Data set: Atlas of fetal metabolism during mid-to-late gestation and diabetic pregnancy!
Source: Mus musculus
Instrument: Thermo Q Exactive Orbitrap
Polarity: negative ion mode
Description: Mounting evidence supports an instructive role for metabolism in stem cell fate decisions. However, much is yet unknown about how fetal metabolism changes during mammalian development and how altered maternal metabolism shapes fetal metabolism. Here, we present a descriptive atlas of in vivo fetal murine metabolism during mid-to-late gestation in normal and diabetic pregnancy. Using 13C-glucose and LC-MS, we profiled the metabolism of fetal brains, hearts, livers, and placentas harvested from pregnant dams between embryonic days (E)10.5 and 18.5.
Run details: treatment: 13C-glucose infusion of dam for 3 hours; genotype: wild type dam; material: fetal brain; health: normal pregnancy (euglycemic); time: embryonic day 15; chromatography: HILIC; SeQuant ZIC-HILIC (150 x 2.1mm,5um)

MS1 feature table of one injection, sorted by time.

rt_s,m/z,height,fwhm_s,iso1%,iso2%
557,295.0523,1.2e5,16,-,-
557,134.0007,1.1e5,26,-,-
557,392.0257,9.9e4,16,-,-
557,135.0607,8.4e4,26,-,-
557,338.9878,7.6e4,13,-,-
557,304.0150,6.7e4,13,-,-
557,296.0557,5.8e4,16,-,-
557,305.0182,5.3e4,13,-,-
557,326.9337,4.6e4,13,-,-
557,393.0290,4.5e4,16,-,-
557,314.9646,4.0e4,26,-,-
557,336.8866,4.0e4,19,-,-
557,252.9724,3.9e4,13,-,-
557,379.0278,3.9e4,13,-,-
557,378.9801,3.0e4,16,-,-
557,276.9699,2.9e4,16,-,-
557,426.0637,2.3e4,19,-,-
560,132.9708,1.7e5,29,-,-
560,304.9908,1.6e5,26,-,-
560,134.0568,1.2e5,26,-,-
560,380.0217,1.0e5,19,-,-
560,308.0569,9.1e4,35,-,-
560,497.0537,4.8e4,16,-,-
560,417.0195,4.4e4,16,-,-
560,468.0466,2.5e4,13,-,-
560,272.9468,2.2e4,16,-,-
563,319.0428,1.6e5,23,29,29
563,535.0357,1.2e5,23,22,-
563,423.0213,7.6e4,13,-,-
563,133.0350,7.4e4,19,-,-
563,118.9502,6.7e4,85,-,-
563,207.0922,3.6e4,26,-,-
563,411.9943,2.7e4,13,-,-
563,180.9510,1.7e4,20,-,-
567,415.0356,1.5e5,16,-,-
567,346.9469,5.9e4,19,-,-
567,328.9364,4.7e4,19,-,-
567,135.0124,4.3e4,58,-,-
567,285.0297,3.7e4,17,-,-
567,390.9538,3.6e4,29,-,-
567,304.9815,3.5e4,20,-,-
567,152.9257,3.0e4,166,-,-
567,364.9574,2.2e4,13,-,-
567,232.9788,2.1e4,29,-,-
570,282.0197,1.8e5,20,45,-
570,289.1148,1.3e5,20,32,-
570,283.5247,5.6e4,20,-,-
570,647.9145,3.9e4,39,-,-
570,206.9345,3.6e4,39,-,-
570,178.9021,3.3e4,62,-,-
570,207.0035,2.9e4,23,-,-
570,388.9648,2.7e4,36,-,-
570,242.0332,2.7e4,13,-,-
570,701.9411,2.0e4,16,-,-
573,182.9563,7.1e4,111,-,-
573,723.9099,6.3e4,20,37,-
573,546.5008,4.6e4,16,74,-
573,707.0632,3.1e4,13,-,-
573,94.9914,3.1e4,32,-,-
573,645.9211,3.0e4,23,-,-
573,293.9685,2.8e4,16,-,-
573,668.9759,2.7e4,20,-,-
573,264.9797,2.4e4,23,-,-
573,113.0230,1.4e4,417,-,-
576,152.0009,1.6e5,23,-,-
576,565.9598,1.3e5,16,42,-
576,543.9336,1.3e5,26,20,-
576,545.9667,1.2e5,26,29,-
576,570.9621,1.2e5,26,30,-
576,284.9777,1.1e5,26,29,-
576,528.4574,1.0e5,20,28,-
576,511.0033,8.9e4,23,-,-
576,609.0865,8.5e4,16,-,-
576,576.9464,8.2e4,23,55,-
576,135.0699,7.9e4,58,-,-
576,338.9879,7.8e4,16,-,-
576,182.9550,7.4e4,201,-,-
576,536.0678,7.0e4,16,-,-
576,524.9600,6.6e4,20,-,-
576,271.9994,5.7e4,20,-,-
576,500.9709,5.5e4,20,-,-
576,583.9640,5.3e4,20,-,-
576,449.0324,4.8e4,16,-,-
576,781.4559,4.6e4,13,-,-
576,392.9025,4.5e4,20,-,-
576,770.4699,4.5e4,16,74,-
576,641.9107,3.9e4,20,-,-
576,631.0544,3.7e4,13,-,-
576,126.4977,3.3e4,20,-,-
576,532.9737,3.2e4,13,-,-
576,312.4632,3.1e4,26,-,-
576,310.9875,3.0e4,36,-,-
576,252.9919,3.0e4,20,-,-
576,139.0136,3.0e4,16,-,-
576,346.0551,2.7e4,33,-,-
576,584.9371,2.6e4,16,-,-
576,184.9514,2.3e4,43,-,-
576,183.0034,2.1e4,20,-,-
576,206.9371,2.0e4,20,-,-
576,79.9555,1.9e4,20,-,-
